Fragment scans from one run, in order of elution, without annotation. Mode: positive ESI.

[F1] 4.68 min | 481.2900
pk 479.258 100, pk 479.308 83, pk 156.094 73, pk 227.062 61, pk 267.124 61, pk 163.076 60, pk 291.160 55, pk 294.150 53, pk 420.262 50, pk 123.046 50, pk 169.102 49, pk 207.159 49, pk 211.035 47, pk 365.250 47, pk 157.103 46, pk 179.044 46, pk 119.047 46, pk 125.096 46, pk 146.069 46, pk 187.086 46, pk 203.098 46, pk 290.143 46

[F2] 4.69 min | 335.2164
pk 333.164 100, pk 103.054 90, pk 333.203 74, pk 135.094 54, pk 95.101 53, pk 225.111 53, pk 249.106 53, pk 205.089 49, pk 319.190 49, pk 229.057 48, pk 333.254 48, pk 119.073 46, pk 148.114 46, pk 177.056 46, pk 202.163 46, pk 229.160 46, pk 277.146 46, pk 107.092 45, pk 128.082 45, pk 145.102 45, pk 155.062 45, pk 219.083 44

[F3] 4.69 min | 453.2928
pk 451.273 100, pk 209.115 38, pk 211.098 37, pk 121.063 33, pk 119.085 33, pk 121.104 30, pk 181.077 28, pk 265.141 25, pk 305.183 25, pk 349.195 25, pk 251.119 24, pk 145.117 24, pk 273.188 24, pk 412.888 24, pk 167.101 24, pk 293.683 24, pk 268.231 23, pk 378.757 23, pk 125.095 23, pk 206.138 23, pk 245.093 23, pk 250.130 23

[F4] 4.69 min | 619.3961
pk 227.127 100, pk 617.357 47, pk 171.101 46, pk 245.140 32, pk 335.179 21, pk 415.232 20, pk 309.172 20, pk 477.251 18, pk 261.126 18, pk 123.083 17, pk 429.204 16, pk 125.100 16, pk 397.218 16, pk 243.115 16, pk 339.188 15, pk 97.101 15, pk 267.153 15, pk 431.223 15, pk 133.103 14, pk 617.432 14, pk 291.167 14, pk 435.268 14

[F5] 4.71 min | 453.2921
pk 451.269 100, pk 267.118 81, pk 227.126 72, pk 209.116 63, pk 163.110 62, pk 145.098 58, pk 121.100 57, pk 171.103 55, pk 123.077 53, pk 233.153 51, pk 391.244 51, pk 293.173 48, pk 435.239 48, pk 211.085 43, pk 339.165 41, pk 173.063 40, pk 349.200 39, pk 383.206 39, pk 310.153 37, pk 253.304 37, pk 200.015 36, pk 212.108 36

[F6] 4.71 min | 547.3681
pk 545.343 100, pk 227.130 99, pk 213.112 78, pk 125.096 74, pk 171.103 58, pk 231.124 54, pk 245.143 53, pk 107.086 52, pk 199.099 48, pk 172.111 46, pk 109.101 45, pk 135.080 43, pk 333.170 43, pk 111.080 42, pk 545.295 40, pk 157.087 39, pk 347.185 38, pk 373.222 38, pk 335.179 37, pk 235.109 33, pk 355.208 32, pk 97.101 32

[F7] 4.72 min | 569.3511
pk 381.189 100, pk 566.376 84, pk 567.314 68, pk 123.079 45, pk 125.095 44, pk 227.128 41, pk 165.093 40, pk 177.127 39, pk 97.103 38, pk 171.100 36, pk 267.161 34, pk 567.374 34, pk 409.179 34, pk 162.104 33, pk 133.103 32, pk 293.120 31, pk 175.105 30, pk 245.135 30, pk 163.081 29, pk 111.081 29, pk 382.197 28, pk 409.212 28

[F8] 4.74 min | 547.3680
pk 545.335 100, pk 227.127 78, pk 333.168 53, pk 125.062 53, pk 323.177 50, pk 339.188 45, pk 387.232 43, pk 277.179 42, pk 360.202 41, pk 341.191 40, pk 125.097 38, pk 109.065 37, pk 245.139 37, pk 153.095 36, pk 179.108 33, pk 529.292 33, pk 111.079 33, pk 172.109 33, pk 342.194 32, pk 465.270 32, pk 512.299 32, pk 387.199 32

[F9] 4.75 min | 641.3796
pk 639.299 100, pk 595.309 23, pk 139.078 22, pk 211.136 21, pk 227.127 21, pk 453.208 20, pk 211.095 19, pk 437.214 19, pk 109.101 17, pk 452.197 17, pk 225.071 17, pk 455.219 16, pk 125.098 16, pk 149.096 15, pk 451.198 15, pk 625.317 15, pk 111.046 15, pk 157.089 15, pk 439.221 14, pk 241.103 14, pk 597.317 14, pk 213.113 13

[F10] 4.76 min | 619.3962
pk 227.129 100, pk 617.364 47, pk 125.095 39, pk 397.227 27, pk 171.102 26, pk 431.228 24, pk 111.079 23, pk 413.214 22, pk 139.074 22, pk 189.113 21, pk 383.211 20, pk 109.101 19, pk 265.138 19, pk 435.237 18, pk 227.171 18, pk 172.107 17, pk 415.227 17, pk 167.072 17, pk 228.127 16, pk 245.136 16, pk 385.221 16, pk 433.229 16

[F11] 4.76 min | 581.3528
pk 579.349 100, pk 463.262 33, pk 437.256 22, pk 380.217 20, pk 209.081 18, pk 363.212 16, pk 105.068 14, pk 187.110 14, pk 125.061 14, pk 139.077 14, pk 395.191 13, pk 213.116 13, pk 123.081 13, pk 579.299 12, pk 227.126 12, pk 451.275 12, pk 578.347 12, pk 171.099 12, pk 257.136 12, pk 522.307 11, pk 377.226 11, pk 523.315 11

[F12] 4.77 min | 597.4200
pk 595.345 100, pk 125.098 43, pk 211.093 37, pk 177.086 34, pk 307.201 33, pk 249.147 32, pk 123.077 31, pk 319.230 31, pk 579.348 30, pk 267.151 28, pk 311.184 27, pk 437.221 27, pk 483.264 27, pk 301.175 24, pk 379.214 24, pk 219.112 23, pk 317.170 23, pk 577.338 23, pk 331.150 22, pk 193.124 21, pk 425.252 21, pk 594.344 21

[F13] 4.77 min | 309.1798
pk 178.078 100, pk 235.075 61, pk 147.045 55, pk 115.053 51, pk 179.083 43, pk 91.056 38, pk 152.061 36, pk 130.040 34, pk 119.048 34, pk 170.074 33, pk 153.068 32, pk 176.077 32, pk 169.061 31, pk 252.079 31, pk 165.070 29, pk 236.077 29, pk 102.049 28, pk 103.054 27, pk 207.080 27, pk 129.073 26, pk 120.055 25, pk 133.060 25

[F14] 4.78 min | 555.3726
pk 245.135 100, pk 553.330 93, pk 553.290 89, pk 161.096 75, pk 180.118 61, pk 171.101 60, pk 173.127 60, pk 227.130 60, pk 207.098 58, pk 125.096 57, pk 143.083 57, pk 415.194 57, pk 163.110 56, pk 307.193 56, pk 337.248 53, pk 171.117 52, pk 213.168 52, pk 369.224 52, pk 363.217 50, pk 107.085 50, pk 211.095 49, pk 184.074 48

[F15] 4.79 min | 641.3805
pk 639.312 100, pk 437.210 58, pk 638.367 42, pk 211.088 40, pk 455.228 37, pk 239.129 36, pk 245.158 35, pk 196.086 35, pk 109.097 34, pk 135.082 33, pk 423.195 32, pk 193.123 32, pk 209.075 32, pk 105.072 31, pk 131.086 30, pk 212.096 30, pk 249.152 30, pk 441.216 30, pk 213.153 30, pk 189.134 29, pk 227.130 29, pk 329.212 29

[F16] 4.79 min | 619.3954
pk 227.130 100, pk 171.103 90, pk 617.364 88, pk 149.097 72, pk 407.242 61, pk 109.100 58, pk 133.100 56, pk 431.222 51, pk 145.101 48, pk 95.087 47, pk 157.087 45, pk 249.146 45, pk 97.067 45, pk 309.167 45, pk 333.210 45, pk 307.204 44, pk 335.219 43, pk 601.357 43, pk 123.079 43, pk 379.197 43, pk 139.076 40, pk 386.269 38

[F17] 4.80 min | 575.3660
pk 227.129 100, pk 213.111 60, pk 387.202 30, pk 157.085 28, pk 539.288 28, pk 125.096 27, pk 401.220 25, pk 171.103 25, pk 369.191 21, pk 573.316 19, pk 245.141 18, pk 228.131 16, pk 125.058 15, pk 139.074 14, pk 214.115 13, pk 402.217 13, pk 383.208 12, pk 97.100 12, pk 153.089 11, pk 111.080 11, pk 365.185 11, pk 117.068 11

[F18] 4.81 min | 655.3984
pk 653.320 100, pk 653.369 73, pk 455.223 36, pk 225.121 36, pk 467.222 36, pk 125.095 35, pk 267.120 35, pk 155.102 32, pk 135.117 31, pk 636.285 31, pk 199.119 30, pk 339.208 30, pk 423.221 29, pk 109.097 27, pk 165.089 27, pk 485.281 26, pk 427.223 26, pk 153.094 25, pk 451.225 25, pk 637.392 25, pk 353.194 25, pk 439.229 25

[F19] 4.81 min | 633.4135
pk 631.338 100, pk 227.127 94, pk 151.111 82, pk 335.214 78, pk 121.103 72, pk 213.114 67, pk 443.237 67, pk 445.246 67, pk 97.102 67, pk 171.105 62, pk 125.097 60, pk 137.093 58, pk 615.346 55, pk 419.237 53, pk 435.225 53, pk 431.246 51, pk 309.169 49, pk 157.088 45, pk 189.116 45, pk 107.085 43, pk 463.267 43, pk 267.153 42

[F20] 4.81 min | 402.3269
pk 230.140 100, pk 102.054 59, pk 116.070 37, pk 174.075 36, pk 158.116 28, pk 286.203 28, pk 175.083 25, pk 342.262 22, pk 95.085 16, pk 231.139 15, pk 149.101 14, pk 105.074 14, pk 287.199 12, pk 130.095 12, pk 156.139 12, pk 292.227 12, pk 110.097 11, pk 168.098 11, pk 227.129 11, pk 189.121 11, pk 210.116 11, pk 301.909 11

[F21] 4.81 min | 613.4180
pk 611.339 100, pk 163.111 35, pk 151.110 30, pk 425.250 29, pk 107.086 27, pk 183.115 24, pk 227.122 23, pk 313.154 23, pk 610.276 22, pk 367.209 22, pk 207.099 21, pk 196.111 20, pk 135.082 19, pk 356.160 19, pk 267.155 19, pk 295.156 19, pk 163.077 19, pk 305.161 19, pk 427.216 18, pk 541.288 18, pk 521.356 18, pk 164.051 17

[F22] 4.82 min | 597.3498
pk 409.185 100, pk 437.211 58, pk 595.346 50, pk 211.094 46, pk 125.095 40, pk 410.187 35, pk 171.100 28, pk 423.198 28, pk 227.127 22, pk 107.088 22, pk 245.151 20, pk 199.109 19, pk 221.116 19, pk 131.087 18, pk 267.122 18, pk 153.092 18, pk 438.218 17, pk 594.379 16, pk 143.084 16, pk 183.064 16, pk 261.108 16, pk 109.099 15

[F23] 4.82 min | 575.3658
pk 227.127 100, pk 387.197 37, pk 125.097 35, pk 213.113 33, pk 171.101 31, pk 369.191 22, pk 125.058 19, pk 397.218 17, pk 573.311 16, pk 153.092 16, pk 539.286 14, pk 435.230 14, pk 401.217 14, pk 319.144 13, pk 228.133 13, pk 199.098 13, pk 461.249 12, pk 388.207 11, pk 557.304 11, pk 247.125 11, pk 157.090 11, pk 415.231 11

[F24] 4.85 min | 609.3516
pk 209.079 100, pk 423.199 95, pk 607.350 69, pk 435.199 69, pk 607.338 63, pk 421.184 62, pk 171.101 51, pk 211.096 40, pk 424.202 35, pk 335.177 24, pk 606.330 23, pk 151.072 23, pk 277.179 23, pk 379.222 23, pk 337.221 23, pk 125.095 22, pk 433.242 22, pk 250.140 21, pk 151.109 21, pk 291.201 20, pk 443.191 20, pk 253.155 20

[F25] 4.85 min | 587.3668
pk 584.312 100, pk 227.127 55, pk 585.318 36, pk 213.110 36, pk 171.101 28, pk 125.094 27, pk 413.215 25, pk 161.095 22, pk 105.066 22, pk 107.086 21, pk 396.207 21, pk 569.341 21, pk 397.208 20, pk 273.143 20, pk 245.142 19, pk 139.075 18, pk 383.213 18, pk 109.104 17, pk 111.046 17, pk 157.085 17, pk 228.125 17, pk 373.202 16

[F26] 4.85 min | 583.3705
pk 395.203 100, pk 409.218 67, pk 423.199 53, pk 227.125 45, pk 581.330 38, pk 581.290 32, pk 396.208 30, pk 211.096 27, pk 195.100 25, pk 125.096 24, pk 399.200 22, pk 424.209 21, pk 139.075 19, pk 107.086 18, pk 183.097 18, pk 580.351 18, pk 171.101 16, pk 373.216 16, pk 217.082 14, pk 197.077 14, pk 189.111 14, pk 471.236 14

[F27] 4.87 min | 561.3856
pk 125.097 100, pk 227.128 85, pk 213.113 58, pk 373.223 50, pk 171.100 50, pk 157.086 48, pk 153.091 36, pk 559.322 34, pk 107.086 33, pk 355.211 31, pk 139.076 30, pk 401.220 27, pk 245.137 27, pk 369.229 25, pk 135.081 23, pk 97.100 22, pk 543.318 21, pk 111.082 20, pk 387.240 16, pk 525.299 16, pk 246.143 14, pk 151.070 13

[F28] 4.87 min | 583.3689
pk 395.202 100, pk 409.220 69, pk 581.326 69, pk 423.196 60, pk 125.096 43, pk 227.128 41, pk 211.094 39, pk 396.208 38, pk 437.214 36, pk 183.103 32, pk 293.206 23, pk 268.170 22, pk 373.221 22, pk 213.118 21, pk 397.213 21, pk 410.222 20, pk 149.093 20, pk 97.099 19, pk 172.109 19, pk 277.179 19, pk 181.104 18, pk 580.341 18

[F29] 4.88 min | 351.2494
pk 205.208 100, pk 214.827 94, pk 121.065 86, pk 331.202 86, pk 295.157 83, pk 123.009 81, pk 180.142 80, pk 291.188 80, pk 163.107 78, pk 177.131 78, pk 217.133 78, pk 165.102 77, pk 119.082 73, pk 262.185 73, pk 277.103 73, pk 93.069 72, pk 97.065 70, pk 205.117 70, pk 223.113 70, pk 244.175 70, pk 193.114 69, pk 232.098 69

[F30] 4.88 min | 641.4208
pk 639.340 100, pk 165.090 50, pk 121.102 47, pk 228.126 42, pk 437.242 38, pk 638.320 36, pk 233.112 34, pk 125.101 33, pk 111.076 33, pk 126.098 32, pk 227.126 32, pk 219.132 31, pk 408.234 31, pk 316.293 30, pk 597.337 29, pk 151.110 29, pk 451.261 28, pk 161.094 28, pk 625.367 28, pk 119.087 26, pk 137.098 26, pk 111.119 25

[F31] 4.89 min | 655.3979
pk 653.332 100, pk 439.233 78, pk 125.096 67, pk 467.229 62, pk 609.320 56, pk 593.323 56, pk 610.320 55, pk 594.335 52, pk 405.225 45, pk 227.130 44, pk 184.073 40, pk 438.221 40, pk 381.190 40, pk 105.073 39, pk 652.400 38, pk 153.085 38, pk 339.209 36, pk 437.216 36, pk 171.103 35, pk 107.087 34, pk 133.100 34, pk 211.092 33

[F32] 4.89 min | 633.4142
pk 227.128 100, pk 171.102 72, pk 427.235 50, pk 125.096 39, pk 397.223 36, pk 228.127 34, pk 107.085 33, pk 155.105 28, pk 445.243 23, pk 172.109 22, pk 181.120 22, pk 407.248 22, pk 245.142 21, pk 415.228 21, pk 399.241 19, pk 400.240 18, pk 631.357 18, pk 145.100 17, pk 97.100 17, pk 569.336 17, pk 615.344 15, pk 570.321 15

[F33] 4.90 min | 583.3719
pk 581.325 100, pk 227.130 54, pk 409.213 47, pk 580.324 43, pk 231.136 38, pk 169.088 34, pk 337.156 33, pk 580.356 31, pk 421.226 31, pk 145.102 30, pk 149.091 29, pk 277.176 28, pk 279.158 28, pk 309.185 27, pk 507.309 27, pk 105.069 26, pk 255.173 26, pk 437.204 26, pk 451.222 26, pk 125.100 25, pk 135.114 25, pk 397.227 25

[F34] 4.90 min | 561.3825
pk 559.324 100, pk 227.127 57, pk 545.326 54, pk 213.114 51, pk 447.269 45, pk 377.231 43, pk 387.230 42, pk 363.212 39, pk 543.304 38, pk 277.179 36, pk 107.086 33, pk 373.222 33, pk 245.140 32, pk 105.072 30, pk 369.227 30, pk 153.085 29, pk 333.207 29, pk 157.113 28, pk 231.116 27, pk 559.369 27, pk 405.202 26, pk 307.148 26

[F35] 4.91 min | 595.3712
pk 593.337 100, pk 407.203 61, pk 409.220 59, pk 209.077 51, pk 435.197 39, pk 123.079 37, pk 267.150 26, pk 193.119 26, pk 377.194 22, pk 592.340 22, pk 125.093 20, pk 243.130 20, pk 105.070 20, pk 251.141 20, pk 171.101 19, pk 291.161 19, pk 293.174 19, pk 191.107 18, pk 225.099 18, pk 410.227 18, pk 577.321 18, pk 167.109 18

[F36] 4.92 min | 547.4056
pk 387.234 100, pk 125.096 88, pk 171.102 84, pk 545.338 56, pk 245.139 56, pk 369.228 50, pk 359.244 48, pk 529.331 40, pk 277.179 34, pk 107.085 31, pk 109.102 31, pk 123.082 26, pk 295.109 26, pk 153.092 25, pk 145.101 24, pk 384.190 24, pk 307.176 22, pk 143.107 22, pk 277.145 22, pk 388.244 22, pk 105.075 21, pk 154.093 21

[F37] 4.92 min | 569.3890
pk 567.345 100, pk 107.083 82, pk 409.215 75, pk 227.126 72, pk 567.273 71, pk 359.233 57, pk 382.233 47, pk 109.099 46, pk 387.234 43, pk 245.143 42, pk 381.222 42, pk 413.224 40, pk 189.079 39, pk 123.081 36, pk 105.070 34, pk 125.095 34, pk 326.223 31, pk 123.043 30, pk 193.124 30, pk 367.207 30, pk 171.100 29, pk 243.172 29

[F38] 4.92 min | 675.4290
pk 227.129 100, pk 673.355 37, pk 133.100 33, pk 415.237 30, pk 487.251 28, pk 145.100 26, pk 171.101 26, pk 184.071 24, pk 172.101 23, pk 179.107 22, pk 125.095 22, pk 658.345 22, pk 107.085 22, pk 672.350 22, pk 395.209 21, pk 228.128 21, pk 159.119 19, pk 111.079 18, pk 469.237 18, pk 119.085 18, pk 91.055 18, pk 97.102 17

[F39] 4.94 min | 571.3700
pk 569.328 100, pk 245.137 61, pk 409.216 31, pk 227.126 25, pk 171.104 24, pk 387.227 24, pk 157.101 20, pk 223.134 19, pk 335.179 19, pk 109.101 19, pk 97.099 18, pk 125.099 18, pk 383.205 18, pk 381.224 17, pk 105.066 16, pk 459.276 15, pk 395.204 15, pk 419.244 15, pk 213.106 14, pk 107.085 14, pk 109.065 14, pk 293.208 14

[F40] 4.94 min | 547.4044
pk 545.343 100, pk 387.238 85, pk 125.093 79, pk 227.127 79, pk 171.102 65, pk 245.139 61, pk 107.086 48, pk 119.087 42, pk 447.277 40, pk 391.218 40, pk 153.092 39, pk 193.119 39, pk 217.145 36, pk 189.124 33, pk 192.113 33, pk 209.114 33, pk 121.100 31, pk 369.230 30, pk 105.068 27, pk 201.119 27, pk 279.154 27, pk 388.237 27

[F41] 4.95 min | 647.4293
pk 227.128 100, pk 645.362 29, pk 125.096 26, pk 133.101 23, pk 397.215 20, pk 171.103 18, pk 383.209 18, pk 627.338 16, pk 458.259 16, pk 401.226 16, pk 213.118 15, pk 459.251 15, pk 149.095 15, pk 153.092 15, pk 379.212 15, pk 228.131 15, pk 365.135 15, pk 391.212 14, pk 457.245 14, pk 245.136 14, pk 141.071 13, pk 105.070 13

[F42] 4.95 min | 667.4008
pk 665.422 100, pk 227.131 79, pk 665.346 75, pk 211.094 70, pk 251.123 65, pk 493.241 64, pk 665.382 62, pk 107.084 51, pk 479.224 51, pk 437.213 47, pk 307.149 46, pk 650.297 44, pk 193.136 43, pk 167.106 43, pk 187.116 42, pk 172.102 41, pk 665.407 41, pk 351.115 38, pk 245.143 36, pk 650.319 36, pk 651.317 35, pk 147.082 35

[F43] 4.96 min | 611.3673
pk 423.200 100, pk 437.213 60, pk 227.128 46, pk 211.097 39, pk 125.095 34, pk 197.079 33, pk 424.201 33, pk 171.100 22, pk 609.322 22, pk 97.105 19, pk 438.216 17, pk 213.115 16, pk 401.215 11, pk 212.099 11, pk 425.201 10, pk 608.347 9, pk 133.106 9, pk 149.100 9, pk 153.094 9, pk 132.119 9, pk 183.119 8, pk 201.095 8

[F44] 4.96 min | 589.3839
pk 227.128 100, pk 171.102 51, pk 383.204 48, pk 401.219 47, pk 213.112 42, pk 125.095 41, pk 415.231 31, pk 397.226 29, pk 157.086 29, pk 228.131 23, pk 245.138 20, pk 139.074 20, pk 153.091 17, pk 107.085 17, pk 97.099 14, pk 553.305 14, pk 365.197 12, pk 402.222 12, pk 571.323 12, pk 398.224 12, pk 172.104 11, pk 535.292 10

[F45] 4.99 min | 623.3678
pk 209.077 100, pk 435.197 77, pk 437.215 48, pk 227.130 32, pk 621.360 24, pk 438.213 20, pk 621.379 20, pk 171.101 19, pk 436.201 19, pk 621.304 18, pk 621.324 17, pk 211.096 12, pk 165.092 12, pk 335.202 11, pk 125.097 11, pk 249.110 11, pk 245.077 11, pk 123.084 10, pk 133.103 9, pk 279.242 9, pk 423.232 8, pk 620.379 8

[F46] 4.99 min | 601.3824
pk 227.127 100, pk 123.080 51, pk 171.102 44, pk 413.219 41, pk 125.096 27, pk 598.327 23, pk 583.318 21, pk 153.091 21, pk 397.224 19, pk 599.335 17, pk 105.071 17, pk 228.130 16, pk 245.139 13, pk 415.226 13, pk 95.085 13, pk 414.222 11, pk 584.314 11, pk 380.217 11, pk 243.130 11, pk 410.219 11, pk 379.211 9, pk 261.108 9

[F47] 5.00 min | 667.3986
pk 267.118 100, pk 665.385 93, pk 665.350 63, pk 251.124 48, pk 283.157 47, pk 337.246 42, pk 367.206 42, pk 549.348 39, pk 479.219 38, pk 665.318 38, pk 455.246 37, pk 665.436 37, pk 177.091 36, pk 335.223 35, pk 245.129 35, pk 491.266 32, pk 355.213 32, pk 181.118 31, pk 493.245 30, pk 151.077 30, pk 171.104 30, pk 331.190 30

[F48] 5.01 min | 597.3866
pk 409.219 100, pk 595.341 68, pk 227.127 48, pk 437.215 40, pk 125.097 29, pk 211.095 29, pk 410.224 27, pk 171.102 19, pk 387.235 14, pk 153.089 13, pk 97.103 13, pk 249.108 9, pk 397.220 8, pk 415.232 8, pk 303.161 8, pk 183.097 8, pk 243.125 7, pk 197.053 7, pk 438.219 7, pk 126.099 7, pk 135.079 6, pk 227.058 6

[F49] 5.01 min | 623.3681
pk 435.198 100, pk 211.095 44, pk 209.079 44, pk 621.387 35, pk 621.315 31, pk 437.211 30, pk 436.206 22, pk 438.218 20, pk 125.094 17, pk 165.091 14, pk 551.363 13, pk 123.083 13, pk 223.133 13, pk 161.098 13, pk 227.128 13, pk 243.123 12, pk 171.104 12, pk 117.075 12, pk 215.107 12, pk 290.204 12, pk 228.130 12, pk 393.225 12

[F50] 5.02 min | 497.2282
pk 277.069 100, pk 495.290 79, pk 199.110 58, pk 121.104 57, pk 171.114 52, pk 261.112 52, pk 427.283 52, pk 307.145 46, pk 381.089 45, pk 125.101 42, pk 222.113 40, pk 267.156 40, pk 382.085 40, pk 131.089 38, pk 254.280 38, pk 327.151 38, pk 494.289 38, pk 119.085 37, pk 146.067 36, pk 105.070 36, pk 158.070 36, pk 161.065 36

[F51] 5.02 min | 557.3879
pk 227.127 100, pk 171.100 75, pk 555.322 75, pk 495.222 53, pk 173.133 53, pk 436.196 51, pk 107.084 48, pk 95.089 45, pk 161.097 44, pk 155.108 44, pk 399.240 43, pk 351.219 42, pk 191.104 41, pk 159.117 41, pk 555.242 40, pk 229.150 39, pk 293.212 35, pk 175.113 34, pk 125.095 33, pk 277.179 33, pk 377.238 33, pk 217.107 32

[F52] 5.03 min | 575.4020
pk 227.127 100, pk 171.101 76, pk 125.097 75, pk 245.137 52, pk 387.236 34, pk 369.228 26, pk 97.101 22, pk 107.085 19, pk 415.231 19, pk 153.089 18, pk 539.322 17, pk 397.221 15, pk 370.228 15, pk 109.101 14, pk 557.331 13, pk 172.106 12, pk 135.079 12, pk 277.173 11, pk 399.236 11, pk 228.133 10, pk 278.182 10, pk 98.104 10

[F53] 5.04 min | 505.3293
pk 317.173 100, pk 505.333 85, pk 503.297 32, pk 173.147 15, pk 147.117 15, pk 163.071 12, pk 267.158 12, pk 318.178 11, pk 261.113 11, pk 335.224 10, pk 211.103 10, pk 149.101 9, pk 487.279 9, pk 469.281 9, pk 485.283 9, pk 262.131 8, pk 502.281 8, pk 137.100 8, pk 171.094 8, pk 337.153 8, pk 105.072 7, pk 169.099 7

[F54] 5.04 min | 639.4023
pk 637.412 100, pk 437.208 91, pk 637.331 65, pk 227.129 53, pk 145.101 51, pk 95.083 45, pk 109.033 45, pk 107.084 43, pk 451.224 38, pk 636.364 38, pk 109.064 38, pk 225.113 36, pk 235.136 34, pk 309.171 34, pk 438.216 34, pk 105.072 31, pk 393.216 31, pk 481.269 31, pk 291.153 30, pk 487.368 30, pk 193.116 29, pk 165.090 28

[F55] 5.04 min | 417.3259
pk 261.108 100, pk 399.244 100, pk 239.130 97, pk 173.095 87, pk 247.105 86, pk 47.932 79, pk 151.050 79, pk 181.059 79, pk 171.105 76, pk 249.147 76, pk 265.149 76, pk 165.059 75, pk 229.181 75, pk 249.982 75, pk 261.147 75, pk 205.060 73, pk 407.788 73, pk 218.113 72, pk 239.182 72, pk 189.090 70, pk 228.056 70, pk 294.246 70

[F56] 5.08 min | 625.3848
pk 437.214 100, pk 211.094 43, pk 227.127 26, pk 125.095 19, pk 438.218 18, pk 171.101 14, pk 107.085 8, pk 212.099 7, pk 415.232 7, pk 97.103 5, pk 439.219 5, pk 228.129 4, pk 193.081 4, pk 126.098 3, pk 623.345 3, pk 455.222 3, pk 251.128 3, pk 189.114 2, pk 622.397 2, pk 172.108 2, pk 249.113 2, pk 416.238 2

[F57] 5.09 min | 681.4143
pk 267.120 100, pk 679.430 76, pk 494.242 67, pk 493.238 53, pk 679.385 50, pk 184.072 49, pk 171.100 43, pk 227.127 43, pk 437.218 43, pk 679.372 38, pk 209.122 33, pk 678.382 31, pk 135.117 25, pk 565.375 25, pk 125.095 25, pk 249.150 25, pk 641.290 25, pk 107.086 24, pk 245.139 24, pk 379.243 23, pk 131.088 22, pk 663.425 22

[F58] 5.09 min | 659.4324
pk 227.128 100, pk 471.261 37, pk 125.096 37, pk 209.119 30, pk 243.026 30, pk 107.088 22, pk 657.356 20, pk 245.141 19, pk 472.258 19, pk 656.344 19, pk 397.224 18, pk 261.039 16, pk 415.233 16, pk 153.090 16, pk 361.201 16, pk 97.104 15, pk 470.151 15, pk 171.103 14, pk 333.205 14, pk 189.115 14, pk 121.103 13, pk 455.259 13

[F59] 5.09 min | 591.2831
pk 205.048 100, pk 137.059 83, pk 349.188 47, pk 589.337 41, pk 151.073 39, pk 138.063 36, pk 227.127 35, pk 209.075 35, pk 407.203 33, pk 171.101 31, pk 203.107 30, pk 301.177 30, pk 211.098 28, pk 163.111 27, pk 379.202 27, pk 433.249 27, pk 135.082 26, pk 161.059 26, pk 175.071 26, pk 207.103 26, pk 145.105 24, pk 163.073 24

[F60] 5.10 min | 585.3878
pk 583.336 100, pk 227.130 57, pk 153.087 38, pk 137.096 36, pk 171.105 30, pk 135.114 27, pk 157.088 26, pk 161.095 25, pk 119.084 25, pk 95.087 24, pk 125.060 24, pk 107.085 22, pk 398.230 21, pk 583.414 21, pk 373.233 20, pk 163.115 20, pk 307.186 19, pk 381.215 19, pk 79.098 19, pk 401.241 19, pk 131.943 18, pk 147.083 18

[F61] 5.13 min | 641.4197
pk 639.333 100, pk 581.262 59, pk 638.324 52, pk 125.095 36, pk 199.151 33, pk 415.224 32, pk 111.081 28, pk 105.070 27, pk 151.109 27, pk 227.131 27, pk 453.249 25, pk 145.102 25, pk 361.203 24, pk 135.080 23, pk 197.130 23, pk 337.242 23, pk 345.164 23, pk 163.110 22, pk 195.100 22, pk 217.145 22, pk 122.054 21, pk 249.113 21

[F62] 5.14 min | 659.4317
pk 227.129 100, pk 171.102 34, pk 453.241 33, pk 657.384 31, pk 333.197 28, pk 623.338 28, pk 283.154 26, pk 209.120 25, pk 351.237 25, pk 415.233 24, pk 125.098 22, pk 191.109 21, pk 175.109 21, pk 153.128 20, pk 133.100 19, pk 199.116 19, pk 113.094 18, pk 107.086 18, pk 293.163 17, pk 111.045 17, pk 345.164 17, pk 605.397 17

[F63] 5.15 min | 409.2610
pk 407.235 100, pk 193.093 77, pk 406.256 74, pk 154.101 69, pk 206.070 67, pk 171.099 64, pk 95.050 59, pk 207.135 59, pk 146.991 58, pk 119.088 57, pk 220.244 57, pk 407.267 57, pk 109.106 56, pk 151.153 56, pk 167.099 55, pk 357.245 55, pk 387.206 55, pk 249.101 53, pk 258.182 53, pk 97.032 52, pk 189.129 52, pk 212.154 52

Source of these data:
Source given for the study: LapTop
Mass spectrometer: maXis
Study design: 47 runs from 96-well plate positions, measured on a maXis instrument.
Project: LapTop v2
